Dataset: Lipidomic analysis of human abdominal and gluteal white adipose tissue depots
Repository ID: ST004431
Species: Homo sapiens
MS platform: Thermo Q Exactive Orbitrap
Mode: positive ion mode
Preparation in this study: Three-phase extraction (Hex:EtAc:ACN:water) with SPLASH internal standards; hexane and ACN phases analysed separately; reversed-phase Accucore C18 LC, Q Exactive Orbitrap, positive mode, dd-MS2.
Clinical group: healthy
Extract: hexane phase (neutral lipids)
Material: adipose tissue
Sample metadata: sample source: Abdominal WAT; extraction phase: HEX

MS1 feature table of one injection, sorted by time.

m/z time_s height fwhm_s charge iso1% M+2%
656.6327 997 7.1e5 14 1 60 -
702.8646 997 1.8e5 261 - - -
837.6630 997 1.7e5 24 - - -
474.3800 997 1.7e5 394 - - -
760.6465 1000 8.9e5 13 1 45 -
843.7273 1000 5.8e5 11 - - -
832.7030 1000 5.4e5 24 1 48 -
851.7535 1000 2.6e5 73 - - -
273.1853 1000 1.7e5 263 - - -
869.6643 1002 1.2e6 16 1 60 -
833.6070 1002 1.0e6 13 1 62 -
876.7656 1002 5.1e5 54 1 56 -
891.7285 1002 4.7e5 16 - - -
902.7813 1002 3.6e5 30 1 68 -
895.6813 1002 3.5e5 19 - - -
885.6382 1002 3.5e5 13 1 56 54
765.6037 1002 2.7e5 11 - - -
409.3319 1002 2.6e5 11 - - -
745.5754 1005 6.2e5 24 1 49 -
498.9023 1005 5.3e5 394 - - -
881.7212 1005 4.6e5 35 1 68 -
488.8735 1005 3.2e5 402 - - -
907.7367 1005 2.6e5 30 1 60 -
708.5138 1005 1.5e5 22 - - -
362.9268 1008 7.8e5 402 - - -
540.4702 1008 3.7e5 27 1 42 -
855.7051 1008 2.7e5 48 - - -
565.6039 1008 2.5e5 11 - - -
358.2013 1008 1.8e5 40 - - -
587.5486 1008 1.2e5 22 - - -
536.4389 1011 1.4e6 16 1 39 -
719.5602 1011 4.8e5 16 - - -
556.8611 1011 2.5e5 295 - - -
415.2733 1011 1.4e5 22 - - -
302.1448 1011 1.4e5 24 - - -
786.6619 1013 7.2e5 16 - - -
650.6459 1013 6.4e5 13 1 51 -
420.8857 1013 4.8e5 434 - - -
672.6281 1013 4.2e5 13 - - -
797.6077 1013 3.6e5 27 1 56 -
791.6189 1013 2.6e5 11 - - -
900.8030 1013 1.6e5 46 - - -
354.8950 1013 1.4e5 373 - - -
573.8508 1013 1.3e5 38 - - -
336.1291 1013 1.2e5 16 - - -
430.9147 1016 9.2e5 405 - - -
1055.2992 1016 8.5e5 13 1 92 -
1054.2984 1016 8.0e5 13 - - -
771.5913 1016 7.0e5 24 1 47 -
732.6170 1016 6.3e5 13 - - -
566.8899 1016 3.7e5 375 - - -
294.9394 1016 3.3e5 343 - - -
921.6968 1016 3.3e5 21 1 67 -
410.8570 1016 1.7e5 389 - - -
692.8360 1016 1.6e5 35 - - -
760.2220 1016 1.3e5 24 - - -
329.0056 1019 7.8e5 399 - - -
890.7263 1021 7.4e5 19 - - -
885.6945 1021 4.7e5 35 - - -
352.8981 1021 4.2e5 391 - - -
896.6846 1021 2.3e5 32 - - -
369.8883 1021 1.8e5 38 - - -
807.6487 1024 1.0e6 27 1 53 13
913.6697 1024 5.2e5 16 1 63 -
437.3464 1024 2.2e5 40 - - -
942.7547 1027 1.2e6 19 1 58 -
313.1439 1027 8.4e5 455 - - -
861.6375 1027 8.2e5 30 1 55 -
947.7099 1027 4.8e5 13 1 73 -
940.7375 1027 2.6e5 11 - - -
823.6235 1027 1.8e5 21 - - -
422.8825 1027 1.5e5 38 - - -
586.5420 1027 1.5e5 27 - - -
312.3265 1027 1.4e5 32 - - -
913.7515 1029 9.1e5 24 1 42 -
937.7250 1029 8.0e5 13 1 71 -
887.7353 1029 4.8e5 19 - - -
833.6607 1029 3.5e5 27 1 53 -
331.0026 1029 2.5e5 450 - - -
850.7503 1032 5.0e5 19 - - -
856.7064 1032 2.3e5 67 - - -
948.7716 1032 1.8e5 29 - - -
252.1890 1032 1.2e5 29 - - -
521.4574 1035 1.6e6 16 1 34 -
882.7757 1035 1.5e6 24 1 75 27
269.2116 1035 5.3e5 943 - - -
293.1963 1035 1.4e5 46 - - -
911.7109 1037 1.5e6 19 1 58 -
942.8094 1037 5.5e5 37 1 73 -
828.5932 1037 5.5e5 24 - - -
801.5759 1037 3.7e5 21 1 81 54
878.7231 1037 3.0e5 24 - - -
790.7695 1040 1.4e6 21 1 56 -
831.6469 1040 1.2e6 13 1 52 -
549.4887 1040 1.1e6 16 1 40 -
860.7334 1040 1.0e6 51 - - -
853.6086 1040 3.4e5 13 - - -
769.7031 1040 3.1e5 13 - - -
879.5896 1040 3.0e5 16 - - -
573.4899 1040 2.9e5 24 - - -
271.2273 1040 2.3e5 852 - - -
729.5205 1040 2.2e5 105 - - -
869.7968 1040 1.6e5 27 - - -
502.4114 1040 1.6e5 421 - - -
934.8070 1043 1.5e6 21 1 53 -
495.4421 1043 1.4e6 13 1 34 -
863.6333 1043 1.1e6 11 1 59 -
791.6350 1043 6.9e5 19 - - -
601.5203 1043 4.6e5 29 - - -
858.7193 1043 4.1e5 88 - - -
773.6639 1043 3.9e5 13 - - -
847.7508 1043 3.6e5 32 - - -
931.6217 1043 2.5e5 19 - - -
530.4062 1043 2.0e5 27 - - -
857.7173 1043 2.0e5 62 - - -
896.5823 1043 1.9e5 16 - - -
465.3945 1045 1.6e6 21 1 40 -
782.6878 1045 1.0e6 16 1 54 26
879.7851 1045 9.2e5 40 - - -
519.4419 1045 9.1e5 19 1 55 -
930.8126 1045 7.2e5 13 1 57 -
547.4732 1045 7.1e5 19 1 56 -
791.7554 1045 5.5e5 16 - - -
827.5906 1045 4.6e5 27 - - -
852.7096 1045 4.4e5 37 1 62 -
721.6373 1045 3.4e5 13 1 58 -
886.6984 1045 2.9e5 35 - - -
396.3674 1045 2.3e5 144 - - -
312.2535 1045 1.4e5 29 - - -
523.4731 1048 1.4e6 13 - - -
575.5045 1048 1.2e6 16 1 31 -
577.5201 1048 1.2e6 27 - - -
821.6067 1048 1.1e6 13 1 56 25
852.7626 1048 6.5e5 40 - - -
854.6091 1048 5.8e5 27 1 47 -
939.7643 1048 3.9e5 16 - - -
293.2115 1048 3.8e5 812 - - -
973.5960 1048 3.0e5 21 - - -
905.6079 1048 3.0e5 27 - - -
313.2377 1048 2.4e5 524 - - -
854.7729 1048 1.7e5 21 - - -
600.4691 1048 1.6e5 86 - - -
491.4102 1051 1.6e6 19 1 36 -
916.7430 1051 6.4e5 16 - - -
917.7463 1051 5.9e5 13 - - -
932.8291 1051 4.8e5 19 1 61 -
821.7286 1051 2.6e5 21 - - -
799.6843 1053 4.4e5 19 - - -
880.6284 1053 3.6e5 32 - - -
906.6436 1053 3.0e5 21 - - -
994.7867 1053 2.6e5 16 1 83 -
957.6379 1053 1.9e5 19 - - -
255.2322 1053 1.9e5 40 - - -
863.6925 1056 1.5e6 13 - - -
904.7953 1056 1.5e6 35 1 55 -
864.6963 1056 1.5e6 8 1 32 -
909.7521 1056 1.1e6 16 1 74 -
816.6456 1056 9.3e5 19 - - -
908.7486 1056 7.8e5 13 - - -
853.7701 1056 3.7e5 35 - - -
833.6621 1056 3.5e5 29 - - -
860.6826 1056 2.4e5 13 - - -
779.6185 1059 8.5e5 13 1 57 -
901.6478 1059 6.0e5 11 - - -
551.5044 1059 3.8e5 32 - - -
600.5208 1059 2.8e5 45 - - -
273.1677 1061 3.5e5 600 - - -
253.2166 1061 2.1e5 748 - - -
887.6501 1064 8.1e5 27 1 63 -
1128.3162 1064 8.0e5 11 1 112 109
968.7727 1064 7.3e5 24 1 93 -
295.2273 1064 6.3e5 1068 - - -
327.3820 1064 2.5e5 706 - - -
861.7367 1067 5.9e5 51 - - -
453.3259 1067 2.5e5 303 - - -
781.6280 1067 1.7e5 19 - - -
878.7792 1069 1.4e6 40 - - -
861.6388 1069 1.1e6 13 1 56 -
774.7329 1069 3.7e5 13 - - -
634.8773 1069 2.0e5 35 - - -
637.3073 1069 1.8e5 32 - - -
277.2166 1069 1.7e5 48 - - -
942.7552 1072 1.4e6 11 1 61 -
886.7477 1072 1.2e6 55 1 67 -
913.6693 1072 1.0e6 19 1 63 -
902.8184 1072 4.4e5 777 1 75 -
786.6611 1072 3.7e5 19 - - -
752.7485 1072 2.6e5 13 - - -
293.1961 1072 1.9e5 16 - - -
759.2227 1072 1.8e5 32 - - -
453.3960 1072 1.8e5 32 - - -
773.6068 1075 1.5e6 19 1 49 17
891.7079 1075 2.6e5 16 - - -
624.8484 1075 2.2e5 29 - - -
686.2022 1075 2.0e5 35 - - -
532.4410 1075 1.7e5 24 - - -
965.7017 1077 6.8e5 19 1 77 86
301.1414 1077 3.0e5 40 - - -
437.8763 1077 2.1e5 27 - - -
353.2692 1077 1.8e5 21 - - -
280.1629 1077 1.5e5 37 - - -
536.1671 1077 1.5e5 11 - - -
799.6241 1080 1.4e6 24 1 52 19
825.6395 1080 1.1e6 19 1 58 22
747.5916 1080 7.6e5 13 1 55 -
939.7410 1080 5.8e5 27 1 67 -
859.6806 1080 4.4e5 37 1 45 -
852.6543 1080 2.7e5 24 - - -
335.1258 1080 2.0e5 35 - - -
422.8830 1080 1.7e5 21 - - -
460.3642 1080 1.5e5 13 - - -
311.9296 1080 1.3e5 19 - - -
776.7513 1083 9.8e5 13 1 47 -
946.8405 1083 7.5e5 42 1 56 -
885.6943 1083 4.3e5 29 1 81 -
873.7607 1083 3.2e5 29 - - -
283.2637 1083 2.2e5 890 - - -
406.2806 1083 2.2e5 40 - - -
515.8928 1083 2.0e5 21 - - -
861.6953 1085 1.6e6 24 1 68 -
413.2670 1085 1.2e6 37 - - -
994.7865 1085 1.1e6 13 1 68 -
327.0785 1085 8.5e5 458 - - -
936.8241 1085 8.3e5 29 1 60 23
369.1256 1085 5.6e5 463 - - -
750.7359 1085 5.0e5 11 - - -
868.6523 1085 4.0e5 35 1 55 -
877.6713 1085 3.4e5 16 - - -
923.8477 1085 2.9e5 21 - - -
646.3807 1085 2.7e5 367 - - -
842.6410 1085 2.7e5 11 - - -
940.7957 1085 2.1e5 19 - - -
572.4894 1085 1.8e5 16 - - -
600.4685 1085 1.6e5 21 - - -
913.7262 1088 1.2e6 16 1 50 -
851.6542 1088 5.0e5 27 - - -
911.7598 1088 4.0e5 50 - - -
859.7229 1088 3.8e5 16 - - -
868.6699 1088 3.4e5 32 - - -
975.7415 1088 2.9e5 19 1 82 -
379.9172 1088 2.5e5 29 - - -
314.1472 1088 1.9e5 24 - - -
939.6863 1091 6.0e5 13 1 72 -
343.1319 1091 2.5e5 43 - - -
270.9781 1091 1.7e5 35 - - -
910.8087 1093 1.0e6 24 1 65 -
927.7309 1093 1.0e6 21 1 28 -
951.7399 1093 9.4e5 13 1 57 41
868.8034 1093 8.8e5 21 1 63 -
887.7106 1093 7.8e5 16 1 68 -
941.7010 1093 7.6e5 18 1 70 37
802.7667 1093 6.3e5 27 1 57 -
873.7450 1093 5.7e5 21 - - -
885.7760 1093 3.1e5 16 - - -
951.7960 1093 2.5e5 24 - - -
639.5758 1093 1.9e5 43 - - -
277.1286 1093 1.8e5 29 - - -
848.7644 1096 1.5e6 11 1 42 -
885.7392 1096 4.2e5 26 - - -
483.4099 1096 1.7e5 26 - - -
1068.3503 1099 1.4e6 13 1 76 106
932.7709 1099 9.0e5 18 1 62 -
855.6235 1099 5.7e5 10 - - -
834.7540 1099 5.3e5 11 - - -
938.7826 1099 5.1e5 13 - - -
540.4475 1099 3.0e5 40 - - -
418.2443 1101 1.3e6 384 - - -
917.6791 1101 1.2e6 16 1 65 -
932.8293 1101 1.1e6 10 1 84 -
603.5342 1101 1.0e6 16 1 34 -
882.6437 1101 6.9e5 10 1 76 -
488.4830 1101 5.0e5 13 - - -
860.7721 1101 3.0e5 13 - - -
855.7255 1104 1.5e6 13 - - -
874.7839 1104 1.0e6 13 1 52 -
908.6537 1104 4.7e5 21 - - -
893.6717 1104 4.7e5 16 - - -
601.5217 1106 1.6e6 16 1 46 -
447.2793 1106 3.9e5 78 - - -
573.4881 1109 1.5e6 18 1 38 -
801.6943 1109 1.3e6 16 1 66 -
749.6650 1109 1.2e6 13 - - -
996.8008 1109 6.4e5 21 - - -
601.4681 1109 3.2e5 13 - - -
305.3036 1112 3.7e5 145 - - -
251.2009 1112 3.2e5 816 - - -
281.2479 1112 3.2e5 550 - - -
332.3315 1112 3.1e5 181 - - -
810.7184 1114 1.2e6 16 1 54 -
545.4582 1114 1.0e6 24 - - -
556.4438 1114 3.8e5 44 - - -
285.2426 1114 3.5e5 24 - - -
761.6035 1117 1.1e6 13 1 69 -
880.7924 1117 7.0e5 10 - - -
399.2511 1117 3.4e5 42 - - -
396.3669 1117 3.2e5 31 - - -
827.7101 1119 1.0e6 31 - - -
599.5042 1119 9.3e5 21 - - -
263.2372 1119 5.7e5 31 - - -
881.7510 1119 4.5e5 16 - - -
684.2063 1119 3.6e5 42 - - -
914.7821 1122 1.4e6 52 1 72 54
587.5545 1122 1.2e6 13 - - -
551.5032 1122 7.3e5 10 - - -
419.3165 1122 4.8e5 42 - - -
897.6561 1125 8.5e5 16 - - -
512.4165 1125 3.4e5 42 - - -
439.3813 1125 2.8e5 18 - - -
283.2635 1125 2.3e5 36 - - -
509.3896 1125 2.2e5 16 - - -
915.6808 1127 9.3e5 18 1 76 -
698.2558 1127 3.8e5 23 - - -
261.2217 1127 2.5e5 26 - - -
446.2757 1130 1.4e6 421 - - -
452.3227 1130 8.6e5 125 1 26 -
967.7187 1130 7.5e5 18 - - -
680.4796 1130 4.5e5 44 - - -
728.5168 1130 4.5e5 39 - - -
293.2114 1130 3.7e5 39 - - -
597.4877 1130 3.1e5 23 - - -
626.5373 1130 2.6e5 34 - - -
518.4064 1130 1.8e5 29 - - -
802.7654 1133 6.2e5 10 - - -
546.4619 1133 2.8e5 16 - - -
944.7032 1135 1.4e6 13 - - -
853.7319 1135 1.1e6 31 - - -
960.6856 1135 4.8e5 29 - - -
341.3055 1135 3.0e5 34 - - -
618.3495 1135 2.7e5 34 - - -
613.5624 1135 2.5e5 39 - - -
913.7278 1138 6.2e5 21 - - -
942.8073 1138 5.1e5 16 - - -
380.3376 1138 2.3e5 31 - - -
340.3577 1138 2.3e5 18 - - -
776.7524 1140 7.7e5 13 - - -
889.6730 1140 6.3e5 13 - - -
971.7900 1140 5.8e5 13 - - -
535.4733 1140 5.7e5 18 1 49 -
507.4420 1140 4.5e5 21 - - -
887.7119 1140 4.0e5 16 - - -
474.3072 1140 3.9e5 478 - - -
853.6694 1143 1.6e6 18 1 56 -
912.7626 1143 1.4e6 16 1 50 -
801.6415 1143 1.3e6 16 1 58 -
780.6337 1143 9.1e5 16 - - -
1143.3686 1143 6.6e5 10 - - -
905.6941 1143 6.6e5 16 - - -
327.0084 1143 5.1e5 39 - - -
430.9145 1143 4.6e5 21 - - -
902.7784 1143 4.4e5 10 - - -
481.4259 1143 3.9e5 34 - - -
300.2901 1143 3.7e5 39 - - -
413.2670 1143 3.3e5 23 - - -
624.2380 1143 3.0e5 16 - - -
639.5746 1143 2.9e5 16 - - -
299.2585 1143 1.9e5 42 - - -
810.7409 1146 7.5e5 23 - - -
277.2166 1146 2.1e5 16 - - -
371.1638 1146 2.1e5 23 - - -
253.2164 1146 1.8e5 21 - - -
827.6583 1148 1.2e6 26 1 59 -
923.8413 1148 1.1e6 16 - - -
946.8382 1148 9.9e5 26 1 51 -
327.0785 1148 5.7e5 44 - - -
561.4882 1148 3.6e5 21 - - -
610.1866 1148 2.4e5 29 - - -
331.0026 1148 2.0e5 21 - - -
879.6853 1151 1.2e6 10 1 64 -
509.4579 1151 8.7e5 13 1 30 -
383.2044 1151 6.2e5 21 - - -
940.8006 1151 6.2e5 16 1 82 -
312.3629 1151 5.6e5 518 - - -
775.6259 1151 5.3e5 10 - - -
362.9268 1151 3.8e5 23 - - -
838.7460 1151 3.0e5 13 - - -
998.8162 1153 9.7e5 13 1 62 -
995.7286 1153 6.1e5 23 - - -
939.7416 1153 3.8e5 10 - - -
496.4216 1153 2.6e5 26 - - -
502.3755 1153 2.5e5 10 - - -
937.8025 1156 6.7e5 34 - - -
468.3905 1156 4.5e5 44 - - -
894.8097 1159 1.2e6 36 1 51 -
862.7766 1159 8.0e5 23 - - -
684.4904 1159 5.9e5 52 - - -
960.8012 1159 4.4e5 16 - - -
339.2898 1164 4.0e5 16 - - -
821.6398 1166 1.7e6 10 - - -
804.7190 1166 1.5e6 10 - - -
327.3821 1166 4.9e5 39 - - -
815.6536 1174 1.5e6 24 - - -
953.7587 1187 1.6e6 10 - - -
551.5050 1190 1.6e6 16 - - -
975.8151 1190 1.6e6 21 - - -
873.6097 1190 1.0e6 18 - - -
944.7186 1195 8.9e5 13 - - -
482.4063 1195 5.2e5 34 - - -
313.2742 1198 7.6e5 29 - - -
612.5577 1198 5.1e5 26 - - -
362.2262 1198 5.0e5 26 - - -
